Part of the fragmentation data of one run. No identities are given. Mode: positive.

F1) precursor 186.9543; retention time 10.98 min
90.9408 | 12; 105.9268 | 20; 123.9419 | 17; 128.9449 | 19; 146.9556 | 12; 159.9688 | 21; 160.0269 | 13; 161.0701 | 12; 163.9365 | 52; 181.9487 | 100

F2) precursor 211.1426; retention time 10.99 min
86.0892 | 13; 98.0556 | 4; 105.0650 | 3; 138.1246 | 8; 139.1272 | 4; 154.0726 | 5; 155.1508 | 3; 183.1520 | 10; 209.1222 | 3; 211.1410 | 100

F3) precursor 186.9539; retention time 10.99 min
113.9667 | 14; 118.9348 | 13; 119.9706 | 12; 128.9484 | 40; 146.9575 | 18; 156.1947 | 15; 163.0610 | 11; 163.9396 | 50; 181.9485 | 100; 182.0770 | 13

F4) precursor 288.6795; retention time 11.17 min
86.0905 | 11; 110.0660 | 57; 116.0658 | 100; 164.0499 | 7; 191.0578 | 7; 219.0231 | 6; 223.1561 | 29; 223.2054 | 8; 251.1491 | 40; 252.1495 | 9

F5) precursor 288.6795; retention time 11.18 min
84.9522 | 8; 86.0922 | 24; 110.0650 | 91; 111.0703 | 20; 116.0660 | 100; 138.0622 | 10; 178.1311 | 12; 183.1486 | 10; 223.1545 | 19; 251.1435 | 30

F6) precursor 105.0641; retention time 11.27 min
79.0456 | 20; 93.0309 | 11; 100.0075 | 7; 103.0455 | 4; 105.0655 | 100

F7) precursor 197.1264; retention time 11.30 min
99.0546 | 5; 113.0637 | 8; 126.0692 | 6; 127.0770 | 5; 141.1314 | 9; 154.0727 | 23; 169.1283 | 7; 180.1024 | 5; 181.1029 | 7; 197.1268 | 100

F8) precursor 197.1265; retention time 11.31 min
86.0902 | 6; 98.0570 | 8; 124.1045 | 6; 125.9568 | 5; 148.9766 | 5; 152.1070 | 5; 154.0717 | 8; 169.1310 | 15; 172.9671 | 5; 197.1270 | 100

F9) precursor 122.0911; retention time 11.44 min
77.0337 | 6; 79.0466 | 5; 88.9922 | 4; 95.0400 | 6; 95.0869 | 4; 103.0540 | 5; 105.0636 | 100; 106.0675 | 5; 122.0931 | 15

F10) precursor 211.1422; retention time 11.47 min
81.0264 | 3; 86.0893 | 18; 125.9650 | 3; 140.1446 | 3; 154.0628 | 6; 177.0864 | 3; 181.0926 | 3; 183.1445 | 7; 193.0700 | 3; 211.1410 | 100

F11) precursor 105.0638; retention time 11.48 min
79.0489 | 6; 102.9489 | 7; 105.0637 | 100

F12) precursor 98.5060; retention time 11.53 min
86.9971 | 45; 88.0133 | 5; 96.0027 | 100; 98.5069 | 32

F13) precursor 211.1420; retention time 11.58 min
86.0899 | 17; 87.0955 | 4; 114.0876 | 2; 116.0999 | 3; 154.0680 | 3; 162.9062 | 3; 166.1218 | 3; 175.0909 | 3; 183.1481 | 3; 211.1424 | 100

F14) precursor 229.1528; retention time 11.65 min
86.0883 | 11; 93.0689 | 11; 111.9755 | 9; 117.9446 | 10; 124.0873 | 10; 125.0643 | 23; 181.0910 | 39; 182.0802 | 13; 195.1398 | 14; 229.1557 | 100

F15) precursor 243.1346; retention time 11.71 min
110.0793 | 12; 120.0742 | 19; 139.0793 | 10; 141.0963 | 4; 181.0938 | 12; 220.9061 | 12; 225.1195 | 14; 243.1367 | 100

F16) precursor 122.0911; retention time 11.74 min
81.0467 | 4; 95.0431 | 3; 103.0473 | 4; 105.0629 | 100; 106.0662 | 10; 122.0914 | 37

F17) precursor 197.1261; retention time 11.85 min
98.0542 | 8; 101.1015 | 7; 120.0734 | 16; 121.0745 | 5; 130.0816 | 6; 154.0707 | 5; 155.0756 | 5; 169.1264 | 16; 179.1188 | 5; 197.1275 | 100

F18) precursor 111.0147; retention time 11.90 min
86.9973 | 10; 87.9983 | 18; 92.9398 | 10; 92.9838 | 10; 97.0027 | 100; 97.9987 | 14; 100.0074 | 18; 105.0084 | 17; 106.0094 | 89; 107.0080 | 9

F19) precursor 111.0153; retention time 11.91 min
87.9959 | 26; 96.0029 | 32; 97.0037 | 100; 98.0008 | 17; 106.0088 | 28; 107.0112 | 7

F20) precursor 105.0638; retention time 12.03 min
79.0460 | 7; 97.9963 | 11; 103.0470 | 12; 105.0643 | 100

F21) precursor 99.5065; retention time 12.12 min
76.9281 | 5; 86.9977 | 15; 87.9972 | 13; 96.0038 | 30; 96.8566 | 6; 97.0039 | 100; 97.0634 | 5; 97.0829 | 5; 97.9617 | 3; 98.0018 | 6

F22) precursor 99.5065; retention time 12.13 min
74.9315 | 11; 86.9961 | 33; 87.9970 | 53; 88.9953 | 11; 96.0040 | 35; 97.0021 | 100; 98.0014 | 27

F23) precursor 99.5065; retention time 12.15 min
86.9967 | 6; 87.9991 | 32; 92.9436 | 7; 96.0023 | 85; 97.0034 | 100; 98.0021 | 6

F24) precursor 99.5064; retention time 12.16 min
77.9919 | 8; 86.9954 | 37; 87.9986 | 21; 88.0139 | 9; 88.9953 | 11; 90.9435 | 4; 96.0040 | 18; 97.0022 | 100; 97.0232 | 7; 98.0006 | 21

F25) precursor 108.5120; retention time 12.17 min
85.9959 | 23; 86.9968 | 100; 90.8963 | 10; 95.0081 | 23; 96.0037 | 68; 97.0033 | 17; 104.0121 | 16; 105.0074 | 15

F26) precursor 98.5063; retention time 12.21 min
86.0017 | 11; 86.9970 | 44; 87.9978 | 17; 89.0222 | 9; 90.9432 | 8; 92.9333 | 9; 96.0029 | 100; 96.1011 | 5; 97.0010 | 28

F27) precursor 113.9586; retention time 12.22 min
74.9271 | 8; 90.9411 | 100; 92.9353 | 6; 96.8921 | 12; 99.0015 | 11; 100.0212 | 9; 108.0051 | 7; 108.9529 | 31; 113.9588 | 93

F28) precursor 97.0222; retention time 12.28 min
86.9972 | 100; 89.5351 | 3; 93.5185 | 6; 95.0069 | 13

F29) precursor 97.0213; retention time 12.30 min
86.9968 | 100; 88.5053 | 21

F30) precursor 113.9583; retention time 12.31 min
90.9383 | 65; 90.9962 | 13; 91.9399 | 9; 95.0063 | 8; 100.9420 | 18; 104.9556 | 8; 108.9516 | 21; 109.0049 | 15; 113.9584 | 100

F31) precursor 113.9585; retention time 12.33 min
90.9402 | 100; 98.9997 | 10; 99.9998 | 13; 100.9364 | 36; 104.0061 | 9; 107.9524 | 11; 108.0154 | 11; 108.9524 | 26; 109.0044 | 13; 113.9578 | 84

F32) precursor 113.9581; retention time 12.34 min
74.9236 | 7; 90.9399 | 100; 91.0384 | 3; 93.0318 | 5; 98.9957 | 6; 100.9411 | 10; 102.0085 | 8; 108.0090 | 4; 108.9536 | 22; 113.9577 | 79

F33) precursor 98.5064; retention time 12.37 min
77.9990 | 18; 86.9968 | 54; 88.0007 | 10; 90.9400 | 11; 96.0022 | 100

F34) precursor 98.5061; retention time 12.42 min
86.9980 | 100; 87.0285 | 12; 87.0513 | 7; 90.9389 | 9; 95.0070 | 12; 96.0036 | 54; 96.9963 | 12

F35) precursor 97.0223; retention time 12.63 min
86.0191 | 8; 86.9972 | 100; 90.9411 | 9

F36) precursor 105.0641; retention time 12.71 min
79.0488 | 12; 81.0188 | 7; 90.0156 | 9; 95.0429 | 8; 105.0637 | 100

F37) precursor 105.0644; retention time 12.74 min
79.0474 | 11; 95.0440 | 13; 103.0475 | 10; 105.0630 | 100

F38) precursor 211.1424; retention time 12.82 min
86.0901 | 26; 97.9870 | 6; 98.0534 | 9; 99.0610 | 5; 146.9628 | 3; 175.1123 | 3; 177.0986 | 3; 183.1449 | 8; 194.1225 | 4; 211.1456 | 100

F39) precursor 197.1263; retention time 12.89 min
93.0352 | 4; 98.0566 | 6; 109.0873 | 4; 113.0645 | 4; 150.0871 | 4; 151.0735 | 5; 169.1320 | 16; 174.9817 | 4; 185.0427 | 4; 197.1262 | 100

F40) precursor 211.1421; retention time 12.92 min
84.9535 | 4; 86.0890 | 11; 98.0536 | 6; 100.0734 | 4; 114.0854 | 3; 126.1168 | 4; 138.1189 | 9; 154.0682 | 8; 183.1486 | 13; 211.1412 | 100

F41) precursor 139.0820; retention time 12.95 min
80.9428 | 13; 109.0664 | 14; 110.0507 | 13; 117.9742 | 8; 139.0821 | 100

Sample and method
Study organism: Homo sapiens
Instrument: maXis
Strain: Staphylococcus epidermidis NIHLM067
Extract: SPE, 100% methanol elution
Setting: aerobic
Method: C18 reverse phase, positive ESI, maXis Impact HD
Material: culture supernatant
Medium: tryptic soy broth
Title: HMP cultures full set
